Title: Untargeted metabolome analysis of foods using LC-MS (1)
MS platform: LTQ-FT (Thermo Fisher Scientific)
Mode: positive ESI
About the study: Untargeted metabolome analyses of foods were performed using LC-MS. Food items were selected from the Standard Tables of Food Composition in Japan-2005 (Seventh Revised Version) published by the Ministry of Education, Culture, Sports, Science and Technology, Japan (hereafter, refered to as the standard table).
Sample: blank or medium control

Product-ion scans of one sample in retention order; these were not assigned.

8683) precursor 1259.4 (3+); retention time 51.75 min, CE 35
1894.3 157
1942.7 134
1953.2 162
1964.0 225
1964.7 139
1970.3 241
1977.7 300
1981.7 425
1983.5 259
1988.8 999
1994.1 652
1995.8 638
1997.6 198
1999.7 140

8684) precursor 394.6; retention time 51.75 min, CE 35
175.2 445
251.2 999
275.3 338
307.3 709
326.9 209
348.6 337
357.0 745
359.4 519
362.2 468
377.0 417
377.6 489

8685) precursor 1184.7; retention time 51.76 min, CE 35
435.5 999
704.5 271
794.5 242

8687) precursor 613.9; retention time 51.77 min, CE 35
316.4 372
521.5 999
600.4 345

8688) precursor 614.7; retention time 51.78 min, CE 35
544.0 178
550.7 115
568.5 270
596.2 999

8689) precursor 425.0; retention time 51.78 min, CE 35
180.5 218
234.0 85
262.9 91
277.4 128
295.2 196
330.6 544
338.5 88
351.4 292
367.2 121
389.2 98
406.7 711
407.4 999

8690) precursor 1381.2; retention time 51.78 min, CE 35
379.6 572
397.8 999
1197.2 900

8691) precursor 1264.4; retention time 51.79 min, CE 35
620.4 320
1063.7 999

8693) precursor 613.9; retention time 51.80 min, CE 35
305.6 424
395.2 801
577.7 288
597.2 211
604.4 999

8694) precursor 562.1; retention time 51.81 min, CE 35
221.5 270
515.4 216
516.2 211
531.9 999
549.8 965

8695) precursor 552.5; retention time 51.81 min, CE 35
229.8 137
370.9 162
406.3 284
448.3 633
498.6 204
523.0 148
525.5 999
531.0 195

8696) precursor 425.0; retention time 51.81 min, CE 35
263.5 446
360.4 538
362.5 206
365.1 340
379.2 916
384.2 999
406.6 754
407.2 847
408.1 225

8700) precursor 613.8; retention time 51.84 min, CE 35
470.0 999
595.1 571
596.2 963

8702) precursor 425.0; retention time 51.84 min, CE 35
126.8 132
181.0 242
223.3 89
275.1 96
299.9 155
309.1 74
313.2 313
331.4 117
368.3 249
372.2 88
383.7 52
388.9 205
391.0 89
407.2 999

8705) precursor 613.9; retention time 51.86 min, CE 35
202.9 931
226.8 394
569.9 832
586.7 999

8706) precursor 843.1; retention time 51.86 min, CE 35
273.8 999
306.6 518
541.4 515
825.4 504

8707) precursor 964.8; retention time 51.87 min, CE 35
313.6 527
504.5 911
730.3 491
948.0 999

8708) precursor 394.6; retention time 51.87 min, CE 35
169.0 374
182.9 428
261.1 284
271.3 999
307.3 394
331.8 987
336.9 165
359.5 973
366.4 929
376.0 327
377.4 593
386.7 309

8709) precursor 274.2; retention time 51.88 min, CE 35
183.0 48
239.0 213
256.9 999

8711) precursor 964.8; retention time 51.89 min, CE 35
424.1 136
502.1 138
711.7 692
830.9 999
929.0 682

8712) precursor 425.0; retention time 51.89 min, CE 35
301.2 571
307.1 297
314.5 587
379.4 145
383.5 131
406.3 360
407.5 999
408.8 130

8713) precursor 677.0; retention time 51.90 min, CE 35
364.3 272
574.5 392
588.1 489
618.4 794
632.4 395
636.0 417
640.5 999
658.3 247

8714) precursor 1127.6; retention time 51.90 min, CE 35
338.5 832
886.0 538
919.0 999

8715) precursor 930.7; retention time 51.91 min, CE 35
408.9 999
584.0 878

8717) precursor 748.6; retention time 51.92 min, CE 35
439.4 999

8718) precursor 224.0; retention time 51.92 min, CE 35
127.5 135
153.0 65
164.8 51
178.0 76
182.9 977
200.9 51
206.4 269
207.2 999
215.6 48

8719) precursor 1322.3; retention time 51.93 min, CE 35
850.0 802
880.2 401
990.1 296
1090.7 999
1191.3 157

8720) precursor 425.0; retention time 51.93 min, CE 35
235.3 468
247.5 170
291.1 451
331.5 999
337.3 545
378.8 509
393.2 694
406.1 397
407.1 870

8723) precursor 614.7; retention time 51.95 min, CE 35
206.9 451
267.4 190
341.2 999
535.8 828
553.2 644
614.7 422

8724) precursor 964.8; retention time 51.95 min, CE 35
409.9 999
671.0 142
764.3 255
836.4 943
